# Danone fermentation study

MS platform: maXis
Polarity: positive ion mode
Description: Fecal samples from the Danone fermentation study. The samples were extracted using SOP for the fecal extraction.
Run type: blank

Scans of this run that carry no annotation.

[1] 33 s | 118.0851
strong (>30%): 118.0850
medium (5-30%): 76.9336 94.9442

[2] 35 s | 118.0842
strong (>30%): 118.0862
medium (5-30%): 76.9323 95.9532 96.0073

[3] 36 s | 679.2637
strong (>30%): 337.1019 365.1367
medium (5-30%): 338.1019 366.1417
weak (<5%): 399.0946 400.8795

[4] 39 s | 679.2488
strong (>30%): 365.1342
medium (5-30%): 150.0790 337.1048 366.1415 367.1434 447.5175 478.8954 551.3748 619.5128
weak (<5%): 176.9123 214.9956 215.0317 258.9287 338.1157 359.2303 405.8369 465.8812 466.7361 628.8761

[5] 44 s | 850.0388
strong (>30%): 808.0076 809.0078
medium (5-30%): 163.0644 208.8606 245.9507 256.9497 257.9453 319.9294 349.9733 358.9269 386.1264 417.3524 494.4257 516.7022 523.9585 542.7495 543.9673 554.8902 563.9641 606.6011 606.8959 675.9802 676.9671 684.9039 735.7004 743.3557 750.6868 805.2098

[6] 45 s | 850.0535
strong (>30%): 808.0016
medium (5-30%): 105.0342 182.9652 212.9166 227.9262 247.9257 299.9288 429.3487 431.9427 445.0027 449.9603 457.7285 495.9366 496.9877 555.0219 574.9470 584.9800 587.0199 611.1852 655.9653 674.5978 675.9888 768.2454 807.9177 808.7786 808.9327 808.9893 809.8165

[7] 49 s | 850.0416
strong (>30%): 807.9938
medium (5-30%): 175.9741 245.9166 247.9436 254.9703 268.0002 285.0655 317.9360 319.9319 325.9822 347.9914 359.9454 366.9798 371.9619 400.0167 429.9534 431.9509 487.2353 563.9617 592.3655 617.9060 626.8693 675.9895 726.8841 807.8654 809.0089 847.3994 850.0371

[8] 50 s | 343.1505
strong (>30%): 105.0332 163.0738
medium (5-30%): 157.1411 164.0781
weak (<5%): 163.0131 163.0388 263.9521 285.0247 341.2719

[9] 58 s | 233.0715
strong (>30%): 77.0408 81.0714 105.0337 117.0683 136.9391 147.9609 174.9881 190.8763 193.0442 193.9267 205.0018 210.2697 212.0076 214.9797 215.0193

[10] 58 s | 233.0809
strong (>30%): 105.0335 160.9954 179.0005 180.9968 191.0213 193.0126 209.0660 215.0238 220.0256
medium (5-30%): 162.9658 181.9492 196.9988

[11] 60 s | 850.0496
strong (>30%): 807.9980
medium (5-30%): 236.9521 243.9386 245.9378 249.1430 250.9099 270.9531 278.2331 320.9143 337.0968 338.9202 359.8909 368.9817 428.7993 462.0024 475.0730 538.0334 538.8582 674.8349 675.9986 714.1219 728.1562 763.3235 765.1566 771.4374 808.9710 809.0129 848.0267

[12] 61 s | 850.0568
strong (>30%): 808.0084
medium (5-30%): 244.9212 245.9329 287.9973 337.9465 352.8727 443.4279 482.9150 495.8452 527.7350 543.9693 607.2490 614.1124 620.7925 631.3538 655.9712 675.9720 676.9885 695.9979 715.9356 717.5689 722.4140 727.8766 754.1625 790.0709 809.0123 810.0106 823.8065

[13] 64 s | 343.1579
strong (>30%): 105.0340 163.0748
medium (5-30%): 164.0777 251.9187 268.0516 274.8826
weak (<5%): 184.0008 215.0129 293.8232 298.9554 325.0886 341.2296

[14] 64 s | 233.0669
strong (>30%): 105.0187 105.0330 171.0332 176.9926 179.0032 194.9582 197.0156
medium (5-30%): 209.9520 222.9550

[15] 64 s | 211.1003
strong (>30%): 105.0331 149.0597
medium (5-30%): 84.9587 105.0018 106.0345 107.0521 123.0828 125.9880 135.1232 140.9603 150.0627 151.0333 153.1444 153.8893 161.0224 162.0086 163.9581 164.0172 199.9971 207.0301 209.1607
weak (<5%): 108.9441 140.0429 148.9777 170.9498

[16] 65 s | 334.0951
strong (>30%): 149.0590
medium (5-30%): 105.0345 150.0628 267.0507
weak (<5%): 149.0939 261.9312 310.0854

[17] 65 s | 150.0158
strong (>30%): 105.0325
medium (5-30%): 77.0397 86.9928 95.0472 104.0084 106.0388 119.9678 121.0601 122.0150 122.0994 128.0198 132.0082 134.0982 140.0536 150.0153

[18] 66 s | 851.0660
strong (>30%): 808.0013
medium (5-30%): 173.9913 232.9295 243.9466 245.9258 245.9464 276.9613 283.1093 286.0027 359.9460 367.0134 373.0406 470.9434 541.9437 543.9572 563.9502 576.4068 647.8727 656.8588 675.9868 679.7033 807.9307 808.8923 808.9993 810.0323
weak (<5%): 319.9369 356.9968 678.9850

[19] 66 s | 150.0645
strong (>30%): 105.0321 106.0387
medium (5-30%): 99.0019 132.0002 132.8977

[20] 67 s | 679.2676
strong (>30%): 337.1035 365.1362
medium (5-30%): 337.1844 338.1049 366.1376 420.0235
weak (<5%): 536.0983

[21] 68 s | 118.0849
strong (>30%): 118.0859
medium (5-30%): 76.9259

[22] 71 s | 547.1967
strong (>30%): 337.1022
medium (5-30%): 153.0068 212.9060 229.9201 233.0824 246.9105 248.9196 260.8948 320.8594 338.1135 339.9336 341.9443 390.9833 392.0167 404.1580 419.7867 423.0003 434.0645 448.8311 469.9306 488.9252 504.8438 525.9865 527.0061 537.0259 538.1120
weak (<5%): 117.9570 133.9714

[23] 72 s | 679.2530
strong (>30%): 337.1051 365.1344
medium (5-30%): 267.0078 324.9125 338.1151 366.1414 367.1424 429.0003 467.3379
weak (<5%): 271.0534 364.2571 454.7926 462.0222 563.3191 585.8297 599.1258 619.6068 661.0482 661.0831

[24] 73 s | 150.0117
strong (>30%): 105.0314
medium (5-30%): 99.0046 122.0205 146.0331 150.0116

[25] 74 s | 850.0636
strong (>30%): 808.0007
medium (5-30%): 212.0723 233.0719 244.8811 248.9180 254.9701 269.9594 284.9480 332.6645 365.1284 433.2724 471.9459 515.9681 523.9589 541.8762 583.7650 584.7787 584.9567 675.9899 677.9794 691.8320 742.4973 743.4666 750.0829 750.7412 788.0030 809.0190 810.0030

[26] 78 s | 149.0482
strong (>30%): 105.0307 106.0360
medium (5-30%): 95.0489 106.0089 122.0185

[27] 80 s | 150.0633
strong (>30%): 105.0328 150.0633
medium (5-30%): 78.0411 84.9543 88.0098 122.0182 131.9928 135.1021

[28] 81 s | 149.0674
strong (>30%): 105.0329
medium (5-30%): 77.0385 84.9612 102.9688 104.0759 121.9753 130.9706

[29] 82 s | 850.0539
strong (>30%): 807.9995 850.0526
medium (5-30%): 127.9869 216.9463 232.9252 238.9558 245.9357 254.9702 276.9756 305.9988 306.6992 307.9699 339.9340 379.9734 388.1008 451.9559 485.3203 543.6351 543.9745 576.9242 641.9573 654.8300 702.5352 708.4560 725.8475 804.2685 807.8703 809.0310

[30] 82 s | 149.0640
strong (>30%): 105.0336
medium (5-30%): 88.9534 135.1002
